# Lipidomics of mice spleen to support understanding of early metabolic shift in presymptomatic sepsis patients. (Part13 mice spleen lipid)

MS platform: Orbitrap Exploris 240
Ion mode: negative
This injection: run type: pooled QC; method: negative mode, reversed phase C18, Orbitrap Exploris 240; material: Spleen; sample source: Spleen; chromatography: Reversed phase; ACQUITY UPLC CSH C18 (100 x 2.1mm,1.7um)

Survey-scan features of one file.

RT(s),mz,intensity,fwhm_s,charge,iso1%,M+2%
233,774.039,3.7e6,4,1,62,74
236,715.126,1.0e7,5,1,63,51
241,671.099,7.0e6,3,1,61,44
242,595.101,8.4e7,4,1,55,42
242,641.107,6.2e6,3,1,51,42
242,803.104,5.8e6,5,1,82,65
242,505.051,4.8e6,4,1,39,25
242,721.127,8.0e6,5,1,63,81
242,731.066,6.3e6,4,1,59,46
242,748.147,3.5e6,5,1,69,49
243,774.039,3.5e6,6,1,69,75
244,755.114,3.6e6,6,1,68,57
246,655.159,5.3e6,10,1,58,42
247,818.065,5.0e6,5,1,71,83
247,810.034,4.0e6,5,1,53,43
247,808.036,3.4e6,5,1,69,-
247,431.032,3.3e6,5,1,38,24
247,223.028,8.8e6,4,-,-,-
247,297.047,5.1e6,4,-,-,-
249,745.118,4.8e6,4,1,69,55
249,739.156,9.0e6,5,1,62,43
249,519.103,4.0e6,5,1,48,28
250,748.052,3.6e6,5,1,55,91
251,803.104,3.8e6,5,1,76,63
255,799.141,6.2e6,5,1,66,50
255,223.028,3.7e6,5,-,-,-
255,810.035,3.5e6,5,1,56,44
255,818.066,3.4e6,5,1,70,78
262,905.113,4.7e6,7,1,73,59
262,916.007,3.9e6,8,1,63,51
263,914.009,3.3e6,8,1,72,-
264,743.139,1.7e8,5,1,70,59
264,671.099,5.7e7,8,1,64,48
264,803.105,1.1e7,6,1,79,64
264,831.113,6.6e6,10,1,70,61
264,789.144,5.5e6,7,1,67,53
264,875.142,3.9e6,11,1,69,51
264,202.079,3.7e6,9,1,13,-
265,850.037,5.3e6,10,1,84,96
265,797.126,3.4e6,10,1,77,91
265,769.502,3.2e6,5,1,49,11
266,1187.251,5.1e6,4,1,117,-
266,1097.201,4.7e6,5,1,105,101
268,755.096,1.0e7,6,1,58,45
268,763.992,4.1e6,10,1,60,105
268,953.122,3.7e6,4,1,90,78
268,774.021,3.3e6,11,1,66,77
283,876.158,3.7e6,14,-,-,-
283,731.066,3.6e6,5,1,58,52
284,882.055,4.5e6,22,-,-,-
285,803.197,5.4e8,5,1,74,64
285,239.060,4.8e8,5,-,-,-
285,223.028,1.9e8,5,-,-,-
285,313.078,8.8e7,5,1,21,13
285,240.059,6.7e7,5,1,9,6
285,387.097,4.8e7,5,1,33,19
285,241.056,4.7e7,5,1,2,3
285,225.025,1.9e7,5,-,-,-
285,829.193,1.0e7,5,1,72,60
285,297.047,9.1e6,5,-,-,-
285,203.087,4.2e6,6,-,-,-
286,224.027,2.6e7,5,1,10,8
286,793.168,1.9e7,7,1,72,89
286,202.079,1.3e7,6,1,15,-
287,805.158,3.9e6,5,-,-,-
287,884.053,4.9e6,24,-,-,-
289,875.158,7.4e6,14,-,-,-
291,873.159,1.1e7,14,1,77,-
291,892.084,3.3e6,23,1,69,88
295,789.144,1.5e8,5,1,72,60
295,671.099,1.0e8,5,1,63,48
295,743.139,9.0e7,5,1,73,60
295,779.116,3.7e6,6,1,69,95
295,699.094,3.3e6,5,1,64,49
296,905.113,7.1e6,7,1,70,59
296,916.006,3.4e6,7,1,63,52
307,953.122,3.4e6,6,1,88,83
309,563.130,9.6e6,5,1,50,35
309,695.130,6.4e6,8,1,57,39
310,789.144,1.2e7,5,1,73,61
310,671.099,5.2e6,5,1,63,48
317,779.115,1.9e7,8,1,66,85
317,743.140,3.9e8,5,1,70,59
317,789.144,1.2e7,5,1,68,52
317,870.001,1.0e7,7,1,57,46
317,880.030,8.6e6,8,1,57,39
317,868.003,8.3e6,7,1,79,-
317,858.132,7.3e6,9,-,-,-
318,806.134,1.1e7,8,1,67,55
318,859.106,1.1e7,7,1,76,71
318,202.079,7.0e6,6,1,12,-
319,878.032,9.3e6,8,1,71,-
320,857.131,1.1e7,8,-,-,-
320,771.517,3.4e6,7,1,49,17
325,893.156,3.6e7,5,1,86,79
325,803.105,9.8e6,5,1,75,63
326,813.174,9.5e6,7,1,63,47
326,223.028,4.0e6,6,-,-,-
326,297.047,3.3e6,5,-,-,-
326,822.070,4.0e6,8,1,56,95
332,857.132,5.6e6,7,1,73,-
332,857.518,3.8e6,5,1,48,15
332,859.105,1.2e7,7,1,78,64
332,806.136,4.6e6,6,1,68,56
332,789.144,4.1e6,5,1,66,53
333,743.139,8.0e7,5,1,70,59
333,870.001,8.3e6,6,1,59,50
333,779.115,7.3e6,5,1,70,85
333,868.004,7.1e6,6,1,67,-
333,888.061,3.5e6,7,1,78,63
333,878.032,9.9e6,7,1,76,89
339,893.155,1.8e7,10,1,86,78
339,1009.126,5.2e6,7,1,81,73
341,1038.078,9.5e6,3,1,85,76
341,1028.049,6.4e6,5,1,82,104
344,743.139,1.1e7,5,1,70,53
344,789.144,4.5e6,5,1,73,61
345,829.115,4.1e6,7,1,65,52
345,817.158,3.3e6,5,1,75,62
346,863.163,5.6e6,5,1,81,67
349,1028.049,5.7e6,7,1,89,109
349,956.151,3.4e6,7,1,90,74
350,893.156,4.1e7,7,1,84,77
350,803.105,1.4e7,7,1,81,67
350,1009.126,7.1e6,7,1,85,75
350,1020.018,5.4e6,6,1,65,60
350,929.132,4.1e6,8,1,84,101
350,1018.020,4.0e6,7,1,78,-
350,1007.148,3.9e6,8,1,91,-
352,769.149,4.4e6,5,1,64,45
355,939.161,3.6e6,7,1,80,74
358,789.144,7.2e7,6,1,72,60
358,743.139,6.8e7,6,1,70,60
358,779.116,1.6e7,7,1,69,92
358,859.105,1.1e7,7,1,77,65
358,857.131,1.1e7,7,1,75,-
358,1488.286,6.7e6,5,1,106,90
358,806.135,5.7e6,7,1,70,67
358,1487.286,4.3e6,5,-,-,-
358,870.001,1.0e7,7,1,63,50
359,868.003,8.8e6,7,1,70,-
359,878.032,7.2e6,7,1,72,91
363,845.146,4.3e6,3,1,70,54
364,797.165,6.6e6,4,1,70,47
364,719.149,4.4e6,4,1,54,76
365,850.560,4.7e6,7,1,59,20
365,729.178,3.2e8,5,1,68,53
365,521.082,4.7e7,5,1,48,32
365,611.133,3.2e7,5,1,55,42
365,593.122,1.2e7,5,1,49,34
365,949.177,8.1e6,13,-,-,-
365,683.172,3.9e6,5,1,53,43
367,202.079,1.1e7,16,1,13,-
367,905.211,5.7e6,7,-,-,-
367,894.206,5.2e6,8,1,85,70
369,877.216,5.2e8,7,1,81,70
369,223.028,1.4e8,7,-,-,-
369,224.027,2.0e7,6,1,9,6
369,297.047,1.4e7,6,-,-,-
369,225.025,1.4e7,7,-,-,-
369,387.097,1.2e7,7,1,29,20
369,239.060,3.3e8,7,-,-,-
369,313.078,1.5e8,7,1,23,13
369,240.059,4.7e7,7,1,8,6
369,241.056,3.4e7,7,-,-,-
369,867.187,2.0e7,8,1,67,93
369,939.160,8.4e6,8,1,81,83
369,903.211,7.5e6,7,1,81,-
369,953.122,4.0e6,14,1,78,83
369,906.209,3.4e6,7,1,41,22
370,947.177,1.1e7,13,1,82,-
370,956.072,4.2e6,14,1,84,-
370,950.177,4.1e6,14,1,53,-
371,893.155,1.7e7,6,1,83,75
371,958.071,5.2e6,14,1,81,62
371,803.105,5.1e6,7,1,65,55
376,748.166,3.6e6,9,-,-,-
377,729.178,4.8e8,7,1,67,53
377,593.122,2.1e8,7,1,56,39
377,521.083,1.7e7,7,1,49,37
377,611.133,1.2e7,7,1,53,44
377,797.165,1.1e7,10,1,71,33
378,683.172,9.2e7,7,1,66,48
378,1368.352,4.4e6,7,1,92,74
378,719.149,2.4e7,8,1,65,78
379,746.167,7.3e6,9,1,62,-
379,729.110,5.4e6,7,1,44,25
379,818.066,4.3e6,8,1,71,-
379,826.560,3.9e6,8,1,60,17
379,808.036,3.5e6,8,1,65,110
380,799.142,6.9e6,7,1,67,61
380,895.154,6.5e6,7,-,-,-
380,727.108,5.6e6,7,-,-,-
380,728.109,4.6e6,6,-,-,-
380,817.157,1.1e7,6,1,70,63
389,818.066,1.3e7,9,1,67,77
389,802.139,5.2e6,9,-,-,-
389,863.163,4.0e6,6,1,68,70
390,721.147,1.4e7,10,1,53,-
390,746.168,7.8e6,10,1,68,-
390,808.037,6.9e6,8,1,61,110
390,829.096,4.3e6,11,-,-,-
391,799.138,1.9e7,9,-,-,-
391,661.109,3.4e6,7,1,58,56
391,643.126,3.2e6,6,1,30,-
392,593.122,1.2e9,7,1,58,43
392,202.079,1.4e7,6,1,11,-
392,521.082,9.9e6,7,1,51,39
392,748.166,4.2e6,10,-,-,-
393,683.172,1.9e8,7,1,66,51
393,639.127,4.3e7,7,1,55,42
393,719.149,1.8e7,10,1,64,-
393,800.140,1.3e7,9,1,74,-
393,203.087,4.2e6,7,-,-,-
393,723.145,4.6e6,10,1,45,-
394,593.061,9.4e6,3,1,52,39
395,593.074,1.0e7,3,-,-,-
395,797.164,7.4e6,12,1,69,-
395,828.094,6.9e6,11,-,-,-
395,830.093,4.1e6,10,-,-,-
398,546.189,6.5e6,6,1,31,100
399,206.973,7.9e6,7,1,4,2
404,939.161,1.0e7,6,1,83,79
404,747.565,1.2e7,8,1,46,13
405,817.158,6.6e6,6,1,76,69
405,727.108,3.5e6,6,1,75,57
407,249.978,5.9e6,3,-,-,-
407,235.926,5.4e6,3,-,-,-
407,962.079,4.4e6,3,1,85,66
408,850.560,7.0e6,8,1,55,19
410,893.156,1.8e7,14,1,85,77
410,803.105,5.5e6,13,1,72,64
410,1007.148,4.8e6,12,1,94,88
412,750.529,3.4e6,9,1,46,13
422,834.529,7.0e6,9,1,54,17
429,898.087,4.4e6,7,1,59,49
429,906.118,4.4e6,8,1,76,92
429,896.089,3.8e6,8,1,72,-
429,776.544,7.1e6,9,1,48,13
431,887.193,1.1e7,8,1,73,57
431,817.158,4.1e6,9,1,76,64
433,893.155,4.4e6,14,1,83,75
434,885.549,2.5e7,7,1,53,16
438,223.028,3.6e6,16,-,-,-
438,826.560,3.0e7,9,1,52,15
438,762.508,6.9e6,9,1,48,15
440,803.196,3.3e6,9,1,75,60
442,206.973,4.2e6,12,1,5,-
448,922.077,6.6e6,8,1,85,101
449,903.152,1.1e7,8,1,79,75
449,947.181,9.6e6,12,1,87,75
449,933.106,9.5e6,10,1,82,45
449,869.165,1.5e7,10,1,77,96
449,896.187,5.5e6,8,1,84,70
450,788.523,4.2e6,10,1,52,-
451,932.105,1.2e7,9,-,-,-
451,789.144,1.8e7,8,1,67,58
451,815.178,7.3e6,8,1,80,-
452,743.140,3.1e8,8,1,70,58
452,202.079,4.1e6,12,1,12,-
453,833.189,2.7e7,8,1,75,66
453,810.528,9.9e6,9,1,46,15
453,852.575,8.1e6,11,1,54,16
453,727.108,6.2e6,8,1,71,60
453,817.155,1.1e7,8,1,78,68
455,803.196,1.3e7,7,1,73,57
457,802.560,3.5e7,10,1,47,13
457,593.122,3.9e6,8,-,-,-
458,667.141,9.9e7,7,1,65,51
458,713.146,6.8e6,7,1,62,-
459,595.101,2.6e7,7,1,56,39
460,873.159,1.1e7,10,1,77,65
460,902.113,9.4e6,9,1,72,60
460,793.168,6.0e6,8,1,79,85
460,715.145,3.4e6,8,1,45,-
461,892.084,7.6e6,8,1,72,95
468,843.167,4.6e6,8,1,70,58
470,786.529,3.2e6,9,1,49,-
470,743.139,2.8e7,8,1,72,58
470,833.189,9.1e6,8,1,77,66
470,893.155,6.8e6,14,1,85,77
470,567.088,6.3e6,7,1,48,33
470,521.083,4.9e6,8,1,47,31
470,948.182,4.1e6,8,1,79,44
471,828.576,8.1e6,10,1,54,15
471,869.165,5.2e6,8,1,78,102
472,738.508,1.2e7,8,1,48,13
472,879.194,6.3e6,8,1,78,65
472,947.181,4.8e6,9,-,-,-
475,1042.121,4.1e6,5,1,59,46
475,1040.122,3.7e6,4,1,87,-
479,1030.092,3.5e6,13,-,-,-
481,941.206,1.9e7,8,1,83,-
481,297.047,1.8e7,8,-,-,-
481,202.079,8.8e6,14,1,15,-
481,977.230,5.9e6,7,1,90,85
481,951.235,4.7e8,8,1,87,79
481,313.078,1.8e8,8,1,24,13
481,239.060,1.2e8,8,-,-,-
481,223.028,6.6e7,8,-,-,-
481,943.204,2.1e7,8,1,62,41
481,387.097,1.9e7,8,1,35,19
481,240.059,1.6e7,8,1,10,7
481,241.056,1.2e7,8,-,-,-
481,1022.197,9.4e6,15,1,90,-
481,968.223,7.2e6,9,1,85,74
481,225.025,6.6e6,8,-,-,-
481,953.130,5.7e6,8,1,69,-
481,1032.091,4.7e6,13,1,76,-
482,224.027,9.1e6,7,1,6,6
482,579.070,3.3e6,6,1,55,39
483,461.116,1.1e7,7,1,37,24
483,507.121,4.7e6,7,1,35,23
483,298.047,3.8e6,7,-,-,-
483,741.160,3.4e6,6,1,62,-
483,1024.196,4.6e6,14,-,-,-
484,1021.196,9.7e6,15,-,-,-
486,764.522,9.3e6,11,1,53,14
487,743.139,4.5e8,8,1,70,58
487,789.144,3.5e7,8,1,72,59
487,815.178,1.3e7,8,1,71,64
487,838.186,3.7e6,10,-,-,-
487,833.189,4.7e7,10,1,78,66
489,948.182,8.8e6,12,1,89,-
489,797.603,6.1e6,10,1,47,-
491,869.165,1.5e7,10,1,78,97
491,947.181,1.0e7,12,-,-,-
491,896.186,5.0e6,10,1,85,74
492,903.152,6.9e6,7,1,79,61
492,934.105,5.8e6,9,-,-,-
492,924.076,5.0e6,9,1,65,41
492,922.076,5.0e6,9,-,-,-
492,923.078,4.8e6,9,-,-,-
492,714.508,4.2e6,9,1,46,13
492,950.181,4.0e6,12,-,-,-
493,567.088,1.2e7,9,1,50,36
493,521.082,7.0e6,9,1,45,32
494,879.194,3.2e6,10,1,80,68
496,932.105,8.7e6,9,1,89,-
496,935.105,3.3e6,9,-,-,-
496,746.512,1.7e7,9,1,50,13
497,667.141,1.2e7,8,1,67,48
501,893.155,6.9e6,10,1,86,81
509,772.528,3.6e6,13,-,-,-
523,743.139,3.7e6,13,1,68,57
531,838.596,4.5e6,11,1,52,16
535,1085.128,1.1e7,12,1,103,106
538,722.513,2.7e7,10,1,46,12
542,1021.200,4.3e6,8,1,83,76
543,817.158,3.1e7,9,1,78,68
543,727.108,1.3e7,9,1,69,54
543,907.208,8.3e6,9,1,86,76
545,1026.161,5.6e6,14,1,97,60
545,1025.159,5.1e6,14,-,-,-
546,748.528,8.0e6,15,-,-,-
548,778.560,3.9e7,10,1,46,12
548,953.122,4.6e6,11,1,96,86
548,749.532,4.2e6,14,1,26,5
550,206.973,4.5e6,27,1,5,-
567,1085.128,4.9e6,11,1,101,101
567,804.576,2.1e7,14,1,47,14
569,961.212,8.2e6,12,1,79,63
569,1021.200,4.3e6,16,-,-,-
570,727.108,1.2e7,11,1,71,54
571,817.158,3.1e7,10,1,78,67
571,908.208,1.0e7,10,1,84,48
571,730.106,3.3e6,10,1,44,-
572,907.208,1.1e7,10,-,-,-
573,943.184,3.3e6,12,1,85,108
574,1022.200,3.9e6,15,1,88,-
579,582.510,4.8e6,9,1,39,10
583,855.594,6.6e6,11,1,32,-
583,791.542,4.8e6,10,1,30,-
583,1085.128,4.3e6,10,1,102,103
585,854.591,1.2e7,12,-,-,-
585,790.539,9.1e6,11,-,-,-
588,830.591,3.9e6,14,1,48,-
590,803.106,1.8e7,10,1,74,67
593,1071.167,3.7e6,9,1,97,94
608,893.155,1.2e7,10,1,83,75
608,830.591,9.5e6,12,1,51,15
608,803.105,3.5e6,10,1,81,64
609,965.195,2.1e7,9,1,92,88
609,875.145,8.2e6,9,1,82,75
616,1025.162,1.8e7,12,1,98,94
623,1095.216,7.7e6,27,-,-,-
623,1085.128,4.3e6,8,1,106,108
624,820.156,3.7e6,9,1,49,20
625,743.139,2.6e7,10,1,66,55
625,817.157,1.1e7,9,1,76,69
625,727.108,3.3e6,9,1,66,57
626,907.207,8.7e6,8,1,79,74
626,1020.221,4.6e6,12,-,-,-
627,1043.242,7.4e6,12,-,-,-
627,202.079,6.5e6,12,-,-,-
628,1032.247,6.5e6,10,-,-,-
628,297.047,8.6e6,11,-,-,-
629,313.078,7.3e7,10,1,21,14
629,223.028,5.0e7,10,-,-,-
629,240.059,8.2e6,10,1,10,7
